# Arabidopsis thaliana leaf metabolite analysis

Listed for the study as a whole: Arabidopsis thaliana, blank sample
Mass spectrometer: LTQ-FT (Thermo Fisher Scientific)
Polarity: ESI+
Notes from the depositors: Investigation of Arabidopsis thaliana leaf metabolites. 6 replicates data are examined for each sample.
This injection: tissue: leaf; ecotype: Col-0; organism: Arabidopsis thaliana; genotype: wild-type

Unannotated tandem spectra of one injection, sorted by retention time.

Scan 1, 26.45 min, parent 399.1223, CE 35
(160.0973,15.21)
(237.0525,100.00)

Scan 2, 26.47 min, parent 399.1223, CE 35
(160.1544,15.45)
(237.0074,100.00)

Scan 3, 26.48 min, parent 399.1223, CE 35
(160.1379,15.86)
(237.0600,100.00)

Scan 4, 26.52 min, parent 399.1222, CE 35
(237.0332,100.00)

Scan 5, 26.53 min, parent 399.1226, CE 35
(160.1338,14.69)
(237.0537,100.00)

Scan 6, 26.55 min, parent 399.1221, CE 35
(160.1183,15.38)
(237.0673,100.00)

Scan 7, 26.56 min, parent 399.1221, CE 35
(160.1959,17.30)
(237.0449,100.00)

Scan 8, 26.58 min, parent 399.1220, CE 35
(160.1272,16.41)
(237.0282,100.00)

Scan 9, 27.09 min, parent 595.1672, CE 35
(287.0922,28.91)
(432.9583,100.00)
(434.0482,7.64)

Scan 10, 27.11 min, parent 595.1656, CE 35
(287.0705,30.91)
(432.9565,100.00)
(433.9734,8.53)

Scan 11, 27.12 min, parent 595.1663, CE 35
(287.0467,27.86)
(432.9607,100.00)
(433.9952,6.45)

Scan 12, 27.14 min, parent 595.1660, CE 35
(287.0674,29.17)
(432.9940,100.00)
(434.0682,8.01)

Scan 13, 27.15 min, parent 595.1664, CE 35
(287.0509,31.91)
(433.0315,100.00)
(433.9854,8.56)

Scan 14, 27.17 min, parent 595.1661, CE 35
(287.0495,30.18)
(433.0080,100.00)
(434.0177,8.85)

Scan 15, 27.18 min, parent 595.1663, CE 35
(287.0367,28.12)
(432.9759,100.00)
(433.9504,8.33)

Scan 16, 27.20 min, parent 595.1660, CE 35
(287.0741,28.76)
(432.9741,100.00)
(434.0399,9.79)

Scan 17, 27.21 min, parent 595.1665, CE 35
(287.0383,28.39)
(433.0314,100.00)
(434.0349,10.03)

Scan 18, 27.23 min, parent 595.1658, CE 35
(287.0919,26.64)
(432.9738,100.00)
(433.9922,8.48)

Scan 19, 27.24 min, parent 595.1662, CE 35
(287.0739,31.10)
(432.9928,100.00)
(433.9800,10.39)

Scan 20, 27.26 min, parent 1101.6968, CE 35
(485.2566,10.00)
(486.3723,8.17)
(607.3845,12.13)
(632.2173,4.54)
(647.2388,20.31)
(648.3539,8.71)
(665.2634,100.00)
(666.2365,25.22)
(834.3331,5.39)
(892.3226,16.54)
(1043.3386,29.61)
(1044.5588,7.27)
(1083.5973,25.95)
(1084.5999,11.97)

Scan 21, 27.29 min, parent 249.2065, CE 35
(117.1342,11.18)
(173.0462,100.00)
(174.9669,7.29)
(231.0947,7.60)

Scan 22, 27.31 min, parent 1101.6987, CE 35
(339.2717,5.88)
(485.2557,10.68)
(486.2284,11.01)
(607.2441,9.96)
(647.3072,19.21)
(648.3617,8.82)
(665.2096,100.00)
(666.3149,25.07)
(891.3167,5.64)
(892.2422,17.69)
(1043.4352,34.06)
(1044.4364,7.21)
(1083.5880,20.09)
(1084.6814,12.50)

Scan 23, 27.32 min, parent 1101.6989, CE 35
(485.2704,11.04)
(486.1777,10.18)
(607.1779,7.46)
(647.2763,21.28)
(648.4208,4.36)
(665.2753,100.00)
(666.3588,21.41)
(834.1663,4.80)
(891.4183,4.77)
(892.3981,10.92)
(1043.2678,31.81)
(1044.4093,9.83)
(1083.5377,20.28)
(1084.5073,8.33)

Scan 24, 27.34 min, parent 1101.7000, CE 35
(485.2556,10.36)
(486.3256,10.41)
(607.3619,10.61)
(647.3101,20.51)
(648.3217,8.01)
(665.2568,100.00)
(666.3404,28.76)
(859.3281,4.75)
(891.3074,4.75)
(892.3152,15.61)
(1043.4875,39.04)
(1044.4443,6.68)
(1083.5245,26.25)
(1084.7153,13.31)

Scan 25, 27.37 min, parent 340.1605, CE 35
(230.9624,32.30)
(248.9815,11.17)
(287.0216,17.88)
(304.2900,13.05)
(304.9055,100.00)
(305.9720,10.99)

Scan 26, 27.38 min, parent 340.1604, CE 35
(230.9579,37.65)
(249.0396,10.03)
(286.9603,22.50)
(304.3052,20.54)
(304.9309,100.00)
(305.9356,11.30)

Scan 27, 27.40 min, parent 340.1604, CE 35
(231.0005,29.37)
(249.0051,9.94)
(287.0143,16.78)
(304.8271,100.00)
(305.9865,8.27)

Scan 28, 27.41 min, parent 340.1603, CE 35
(230.9899,34.11)
(248.9795,12.05)
(286.9751,17.90)
(304.1588,11.96)
(304.8520,100.00)
(305.8672,10.89)

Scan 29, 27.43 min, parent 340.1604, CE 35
(231.0181,25.90)
(248.9551,9.80)
(286.9849,18.24)
(304.8165,100.00)
(305.8504,7.07)

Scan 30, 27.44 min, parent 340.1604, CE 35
(127.1254,5.07)
(230.9522,33.94)
(249.0093,11.80)
(287.0552,20.04)
(304.2610,15.10)
(304.8853,100.00)
(305.9775,8.97)

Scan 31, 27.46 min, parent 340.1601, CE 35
(230.9560,25.81)
(249.0165,13.16)
(287.0592,13.51)
(304.8311,100.00)
(306.0034,9.27)

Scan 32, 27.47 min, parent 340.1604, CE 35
(230.9524,31.79)
(248.9749,9.88)
(286.9861,17.75)
(304.8242,100.00)
(305.9869,11.93)

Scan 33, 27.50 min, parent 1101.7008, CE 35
(339.1778,9.83)
(485.2865,9.74)
(486.2380,10.28)
(607.2308,11.75)
(632.3457,7.54)
(647.2250,23.79)
(648.1372,5.89)
(665.2522,100.00)
(666.3154,23.35)
(892.4510,14.62)
(1043.3936,32.45)
(1044.4441,6.58)
(1083.5126,22.77)
(1084.6003,10.02)

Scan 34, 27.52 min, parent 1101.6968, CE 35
(339.1838,7.12)
(485.2955,14.07)
(486.2286,7.82)
(607.2496,9.33)
(647.2112,17.79)
(648.1637,5.04)
(665.2495,100.00)
(666.3366,23.85)
(834.2900,5.33)
(892.2843,15.21)
(1043.4338,27.66)
(1044.4309,10.42)
(1083.6121,24.26)
(1084.5563,14.09)

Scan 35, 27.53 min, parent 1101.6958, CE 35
(339.2450,4.05)
(485.3018,11.43)
(486.2347,8.31)
(607.3863,5.78)
(647.3007,18.99)
(648.3100,6.46)
(665.2303,100.00)
(666.2443,23.51)
(745.4619,5.26)
(891.3887,5.28)
(892.2787,13.42)
(1043.5033,33.57)
(1083.6102,23.16)
(1084.6949,8.46)

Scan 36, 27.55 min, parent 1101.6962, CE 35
(485.2264,13.85)
(486.2448,10.47)
(607.2917,7.79)
(647.2058,21.22)
(648.3369,5.96)
(665.2759,100.00)
(666.2543,26.42)
(834.3929,4.68)
(891.4623,6.51)
(892.4570,12.19)
(1043.3345,40.04)
(1044.4908,7.90)
(1083.5643,24.65)
(1084.7379,7.40)

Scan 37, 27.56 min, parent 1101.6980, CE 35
(485.2130,12.25)
(486.2379,11.72)
(504.3292,5.63)
(607.2924,7.83)
(647.2305,23.24)
(648.2576,6.24)
(665.2753,100.00)
(666.3545,24.23)
(891.5247,7.31)
(892.3295,12.89)
(1043.4333,40.36)
(1044.5796,8.69)
(1083.5680,21.50)
(1084.7338,12.76)

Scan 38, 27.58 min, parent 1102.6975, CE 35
(339.2210,8.08)
(485.3046,12.88)
(486.2354,11.90)
(607.3333,11.19)
(647.2568,19.18)
(648.3414,9.48)
(665.2266,100.00)
(666.2689,44.36)
(892.3217,16.89)
(893.3617,9.43)
(1043.4641,33.06)
(1044.4688,19.95)
(1083.5481,21.63)
(1084.5977,20.76)

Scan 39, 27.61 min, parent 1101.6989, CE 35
(339.2594,6.35)
(485.3354,11.46)
(486.3089,9.72)
(607.3172,9.79)
(632.3772,6.19)
(647.2500,20.76)
(665.2010,100.00)
(666.2622,34.99)
(891.4705,6.18)
(892.3466,11.21)
(1043.3927,38.84)
(1044.5585,9.26)
(1083.6042,23.71)
(1084.7217,17.31)

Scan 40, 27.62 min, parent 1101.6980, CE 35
(339.2188,4.68)
(485.3333,14.77)
(486.3463,7.06)
(607.2720,11.26)
(647.2692,17.36)
(648.4360,8.64)
(665.2993,100.00)
(666.2553,28.32)
(745.4509,5.36)
(892.1949,12.76)
(1043.3505,32.59)
(1044.4933,9.59)
(1083.5474,22.31)
(1084.6747,11.57)

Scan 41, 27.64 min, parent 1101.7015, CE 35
(339.0197,6.09)
(485.2501,11.21)
(486.2791,8.78)
(607.3556,9.84)
(647.2764,21.19)
(648.3287,6.63)
(665.2684,100.00)
(666.3173,23.86)
(891.6593,5.93)
(892.4580,15.10)
(1043.4728,31.25)
(1044.4009,6.55)
(1083.5377,20.35)
(1084.6354,14.28)

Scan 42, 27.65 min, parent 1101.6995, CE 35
(339.2597,5.65)
(485.2758,15.36)
(486.2252,8.45)
(607.2946,11.33)
(647.2852,25.51)
(648.3567,7.87)
(665.2701,100.00)
(666.2604,29.98)
(891.3298,5.77)
(892.2834,12.16)
(1043.3849,35.96)
(1044.4474,12.24)
(1083.6892,22.24)
(1084.6481,14.47)

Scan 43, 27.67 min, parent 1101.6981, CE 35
(339.2569,4.90)
(485.2434,12.76)
(486.2646,9.18)
(607.2949,7.74)
(647.2996,19.54)
(648.3633,6.56)
(665.2382,100.00)
(666.3695,23.22)
(891.5469,4.20)
(892.3777,10.65)
(1043.4528,31.86)
(1044.5361,8.20)
(1083.5211,20.92)
(1084.6711,8.05)

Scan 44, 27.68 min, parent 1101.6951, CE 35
(339.2111,6.70)
(485.2144,10.74)
(486.2819,7.66)
(504.2096,5.31)
(607.3499,9.06)
(647.2318,18.99)
(648.2433,7.04)
(665.3000,100.00)
(666.2691,22.77)
(892.3682,15.76)
(1043.4117,35.30)
(1044.5355,5.98)
(1083.5667,25.46)
(1084.6749,9.41)

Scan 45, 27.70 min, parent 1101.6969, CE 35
(339.2665,5.29)
(485.3096,11.74)
(486.2288,8.47)
(607.2848,7.81)
(647.2531,21.72)
(648.1816,6.66)
(665.2628,100.00)
(666.3671,27.51)
(834.2622,5.33)
(892.3636,17.52)
(1043.3741,33.13)
(1044.5856,8.09)
(1083.5380,19.34)
(1084.6840,10.09)

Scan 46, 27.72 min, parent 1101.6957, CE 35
(339.2511,5.86)
(485.1881,13.37)
(486.2367,11.04)
(607.2283,12.73)
(647.3306,21.15)
(648.2736,6.21)
(665.2418,100.00)
(666.2476,28.91)
(891.3248,6.46)
(892.3508,14.33)
(1043.3547,34.25)
(1044.4084,9.87)
(1083.5820,23.86)
(1084.6591,12.51)

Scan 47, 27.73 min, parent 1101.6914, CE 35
(339.1548,5.00)
(485.3646,11.57)
(486.3492,8.39)
(607.3104,9.33)
(647.2948,22.58)
(648.3392,6.88)
(665.2486,100.00)
(666.3635,24.46)
(891.6936,8.10)
(892.4052,14.15)
(1043.4073,36.18)
(1044.3658,8.20)
(1083.5940,21.23)
(1084.6887,13.16)

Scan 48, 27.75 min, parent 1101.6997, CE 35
(339.0606,5.60)
(485.2322,8.81)
(486.3290,8.49)
(607.3052,10.10)
(632.1823,4.66)
(647.2465,19.76)
(648.3347,4.05)
(665.2590,100.00)
(666.3857,22.02)
(892.3812,11.90)
(1043.3269,23.06)
(1044.4486,7.93)
(1083.4950,19.73)
(1084.4808,12.08)

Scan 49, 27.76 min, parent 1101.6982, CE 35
(339.1456,4.93)
(485.2560,12.83)
(486.2202,10.47)
(607.1873,9.06)
(647.2271,22.23)
(648.3158,5.36)
(665.3002,100.00)
(666.2682,23.44)
(891.3646,5.81)
(892.3474,11.30)
(1043.4141,34.74)
(1044.4000,9.09)
(1083.5485,25.49)
(1084.6730,13.92)

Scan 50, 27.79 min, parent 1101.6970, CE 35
(339.2707,6.35)
(485.2845,10.55)
(486.3539,10.49)
(607.4039,11.16)
(647.3527,21.14)
(648.2915,6.12)
(665.2760,100.00)
(666.2907,31.40)
(891.6351,8.45)
(892.4475,10.46)
(1043.3767,32.32)
(1044.5227,7.49)
(1083.6467,28.10)
(1084.5703,10.43)

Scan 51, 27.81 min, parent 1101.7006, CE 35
(339.2858,6.92)
(485.2017,11.79)
(486.2007,12.51)
(607.2961,7.14)
(647.2973,17.90)
(648.4099,5.08)
(665.2758,100.00)
(666.3591,22.53)
(745.5101,4.84)
(892.3224,14.73)
(1043.3928,37.70)
(1044.4514,6.63)
(1083.5890,24.26)
(1084.5674,10.21)

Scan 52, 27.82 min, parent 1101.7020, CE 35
(485.2700,12.96)
(486.2872,11.08)
(607.2729,10.61)
(608.3357,5.90)
(647.2483,26.00)
(648.2968,9.39)
(665.2700,100.00)
(666.3293,31.20)
(891.4915,5.91)
(892.3173,16.48)
(1043.3801,40.16)
(1044.4677,12.41)
(1083.6111,20.48)
(1084.6239,11.31)

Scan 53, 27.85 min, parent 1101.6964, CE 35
(339.2480,6.40)
(485.2667,12.60)
(486.2446,10.45)
(607.3785,9.85)
(647.2021,25.51)
(648.2391,5.38)
(665.2877,100.00)
(666.3127,26.46)
(891.6185,6.30)
(892.4542,13.33)
(1043.3822,36.18)
(1044.4094,9.00)
(1083.5062,24.51)
(1084.6735,13.95)

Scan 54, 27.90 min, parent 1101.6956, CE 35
(485.2787,11.38)
(486.2504,8.11)
(607.3080,9.20)
(632.3831,5.16)
(647.2877,20.51)
(648.4081,6.59)
(665.2628,100.00)
(666.2720,22.07)
(891.4816,6.05)
(892.3580,11.86)
(1043.4333,31.23)
(1044.4928,5.30)
(1083.6178,17.88)
(1084.6721,11.00)

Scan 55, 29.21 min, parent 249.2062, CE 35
(101.1165,4.98)
(115.0068,29.47)
(173.0299,100.00)
(174.1009,5.28)
(175.0647,7.37)
(231.0520,6.02)

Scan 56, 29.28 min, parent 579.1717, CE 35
(287.0635,6.28)
(433.0229,100.00)

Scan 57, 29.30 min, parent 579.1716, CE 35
(287.1168,5.13)
(432.9651,100.00)

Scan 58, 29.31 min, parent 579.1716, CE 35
(287.0646,6.41)
(432.9714,100.00)

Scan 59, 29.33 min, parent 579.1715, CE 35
(287.1792,6.18)
(433.0055,100.00)

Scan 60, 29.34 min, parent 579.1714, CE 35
(287.1130,6.46)
(432.9933,100.00)

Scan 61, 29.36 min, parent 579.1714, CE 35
(287.0647,6.07)
(433.0200,100.00)

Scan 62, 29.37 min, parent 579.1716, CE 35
(287.0768,6.28)
(432.9610,100.00)

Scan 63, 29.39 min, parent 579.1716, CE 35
(287.1061,6.08)
(433.0160,100.00)

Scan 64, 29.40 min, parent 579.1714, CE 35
(287.0737,6.07)
(432.9597,100.00)

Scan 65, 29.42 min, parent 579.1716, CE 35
(287.1868,6.96)
(433.0082,100.00)

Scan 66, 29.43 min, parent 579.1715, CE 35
(287.1777,7.45)
(432.9923,100.00)

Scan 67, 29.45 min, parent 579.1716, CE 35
(287.0712,6.30)
(432.9826,100.00)

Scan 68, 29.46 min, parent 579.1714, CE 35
(287.1234,5.71)
(432.9673,100.00)

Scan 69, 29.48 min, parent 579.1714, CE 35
(287.0659,5.67)
(432.9337,100.00)

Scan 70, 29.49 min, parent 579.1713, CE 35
(287.0749,6.37)
(432.9783,100.00)

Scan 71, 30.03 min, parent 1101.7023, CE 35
(339.1546,7.46)
(485.2242,13.87)
(486.2682,8.48)
(607.2805,12.18)
(632.2458,6.24)
(647.2853,22.56)
(648.3989,12.63)
(665.2924,100.00)
(666.2205,25.83)
(891.6444,8.89)
(892.4318,13.49)
(1043.4832,34.77)
(1083.5807,26.27)
(1084.5699,11.71)

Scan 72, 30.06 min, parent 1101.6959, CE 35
(339.2083,6.02)
(485.2744,14.77)
(486.2543,7.04)
(607.3215,9.52)
(647.2556,23.17)
(648.3448,8.98)
(665.2476,100.00)
(666.3156,28.47)
(891.4633,7.17)
(892.4008,12.45)
(1043.4171,34.96)
(1044.5568,7.32)
(1083.5924,27.73)
(1084.7130,10.54)

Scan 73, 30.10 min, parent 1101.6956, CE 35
(485.2772,12.87)
(486.3575,11.37)
(607.3761,10.05)
(647.2963,26.00)
(648.2415,4.94)
(665.2512,100.00)
(666.3417,25.61)
(745.1346,5.75)
(891.2771,6.19)
(892.3082,13.49)
(1043.4882,33.35)
(1044.4902,5.70)
(1083.5669,25.39)
(1084.5852,12.24)

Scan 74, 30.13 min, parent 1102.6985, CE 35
(485.2541,10.98)
(486.2518,11.66)
(607.2649,8.37)
(647.1963,22.12)
(648.4054,7.28)
(665.2961,100.00)
(666.2640,43.36)
(667.3053,5.41)
(892.3479,19.82)
(893.4045,5.75)
(1043.3717,35.60)
(1044.4847,16.74)
(1083.6085,20.84)
(1084.5614,18.43)

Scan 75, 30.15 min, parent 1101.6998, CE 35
(339.1043,5.88)
(485.3222,14.39)
(486.2285,10.37)
(607.2275,9.88)
(647.2321,20.14)
(648.2871,5.90)
(665.2566,100.00)
(666.3009,19.38)
(834.3915,5.34)
(892.3563,15.44)
(1043.4093,36.38)
(1044.4215,6.60)
(1083.5491,22.51)
(1084.5623,11.32)

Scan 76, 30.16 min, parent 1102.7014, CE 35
(485.2585,11.67)
(486.2788,11.11)
(607.3505,11.01)
(647.2972,21.13)
(648.2101,11.85)
(665.3161,100.00)
(666.2990,46.48)
(667.2100,8.89)
(892.4148,14.45)
(893.6385,6.63)
(1043.3986,37.16)
(1044.4579,16.69)
(1083.6036,19.68)
(1084.5709,15.04)

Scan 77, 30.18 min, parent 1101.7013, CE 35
(485.2464,16.50)
(486.2043,10.43)
(607.2919,10.36)
(632.2979,5.64)
(647.1901,22.46)
(648.2211,5.79)
(665.2639,100.00)
(666.3571,23.68)
(891.6627,6.31)
(892.4878,11.27)
(1043.4052,41.24)
(1044.4972,11.05)
(1083.4827,30.00)
(1084.6454,13.06)

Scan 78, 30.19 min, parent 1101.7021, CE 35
(339.1931,5.84)
(485.2282,11.69)
(486.1477,9.40)
(504.3980,4.74)
(607.2651,9.51)
(647.2805,17.66)
(665.2280,100.00)
(666.2369,23.27)
(834.3557,5.04)
(892.4214,16.04)
(1043.4238,34.69)
(1044.4524,7.16)
(1083.6027,17.31)
(1084.6888,13.72)

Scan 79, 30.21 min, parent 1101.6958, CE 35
(485.2758,8.28)
(486.1914,8.73)
(504.3306,5.50)
(607.2224,10.49)
(647.2614,14.16)
(648.4021,6.52)
(665.2881,100.00)
(666.3119,26.12)
(834.3595,4.88)
(892.3905,13.68)
(1043.4255,27.59)
(1044.4862,8.21)
(1083.5546,14.48)
(1084.5560,13.06)

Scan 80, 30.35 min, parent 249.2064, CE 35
(101.0456,5.64)
(114.9935,29.22)
(172.9909,100.00)
(174.1315,4.67)
(175.0961,8.01)
(231.1342,6.16)

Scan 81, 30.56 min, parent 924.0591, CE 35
(739.2538,15.21)
(788.5334,13.66)
(824.1853,20.34)
(833.1735,12.24)
(850.8472,14.36)
(851.5533,14.06)
(868.4003,18.24)
(869.0538,46.41)
(882.4393,17.94)
(886.5819,100.00)
(887.5248,13.44)
(900.7451,13.78)
(901.4417,14.60)
(905.7616,11.90)

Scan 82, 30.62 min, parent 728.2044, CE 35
(331.1953,32.57)
(383.0700,36.87)
(391.1021,14.90)
(516.7321,100.00)
(524.8269,6.37)
(543.0388,4.63)
(543.7350,17.15)
(544.5391,64.89)
(562.6947,5.38)
(677.2922,4.73)
(678.4019,58.15)
(695.7679,7.76)

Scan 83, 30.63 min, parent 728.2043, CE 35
(331.1447,32.67)
(383.1343,34.30)
(391.0558,18.77)
(516.7736,100.00)
(524.6090,9.20)
(543.3596,12.12)
(544.4650,75.20)
(562.6957,6.27)
(677.7605,12.05)
(678.5226,56.49)
(695.8754,8.67)

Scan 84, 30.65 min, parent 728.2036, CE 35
(331.0996,39.09)
(383.0869,43.97)
(390.8765,23.16)
(516.1718,15.39)
(516.8375,98.39)
(524.6768,11.01)
(542.8871,6.09)
(544.3383,100.00)
(562.5896,7.38)
(677.6259,11.87)
(678.4742,63.48)
(695.7457,9.78)

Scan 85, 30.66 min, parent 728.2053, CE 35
(331.1151,30.98)
(383.0566,34.06)
(391.1421,13.17)
(516.8313,100.00)
(524.6837,8.46)
(542.8546,7.22)
(543.7060,12.67)
(544.4838,70.75)
(562.6761,6.34)
(677.8469,10.68)
(678.6066,58.35)
(695.8384,6.60)

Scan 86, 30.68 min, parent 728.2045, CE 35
(331.1314,31.67)
(383.0906,42.11)
(390.9553,23.51)
(516.0640,10.74)
(516.7688,100.00)
(524.1320,4.22)
(524.7321,7.90)
(542.9680,7.24)
(544.3846,94.78)
(562.8466,4.01)
(677.8359,12.12)
(678.5854,61.47)
(695.8218,8.42)

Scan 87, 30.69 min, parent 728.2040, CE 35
(331.1816,45.80)
(383.1036,51.56)
(391.0372,26.51)
(516.2367,26.00)
(516.8855,100.00)
(524.5063,10.47)
(542.7114,6.80)
(543.6252,21.09)
(544.5438,95.61)
(562.4473,7.46)
(677.2429,5.25)
(678.4237,86.33)
(695.9661,10.24)

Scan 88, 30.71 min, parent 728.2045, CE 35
(331.0811,30.59)
(383.0850,34.50)
(390.9427,17.75)
(516.7637,100.00)
(524.4866,8.97)
(544.2928,87.45)
(562.6467,5.33)
(677.7798,9.08)
(678.5164,56.59)
(695.7277,7.98)

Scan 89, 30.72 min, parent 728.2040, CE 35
(331.1247,36.25)
(383.1881,37.72)
(390.9553,19.92)
(516.1268,11.18)
(516.8033,100.00)
(524.6660,10.03)
(542.6228,5.15)
(543.4688,8.15)
(544.4918,88.09)
(562.5168,5.84)
(677.7771,14.58)
(678.6462,52.39)
(695.8113,6.65)

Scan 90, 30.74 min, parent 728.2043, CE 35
(331.1641,36.84)
(383.2098,47.78)
(390.9745,25.20)
(516.2423,22.69)
(516.8562,100.00)
(524.6362,9.93)
(542.5735,4.04)
(543.8164,41.06)
(544.7355,65.72)
(562.6956,7.69)
(677.6686,15.71)
(678.6311,61.28)
(695.8956,7.26)

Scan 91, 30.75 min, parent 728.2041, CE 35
(331.0963,45.07)
(383.1749,52.59)
(391.0792,22.09)
(516.3377,27.83)
(517.0126,100.00)
(524.7100,10.06)
(542.7534,7.26)
(543.5582,17.58)
(544.4832,93.90)
(562.1172,4.17)
(562.7678,4.19)
(677.6260,12.30)
(678.5238,61.08)
(695.9139,7.39)
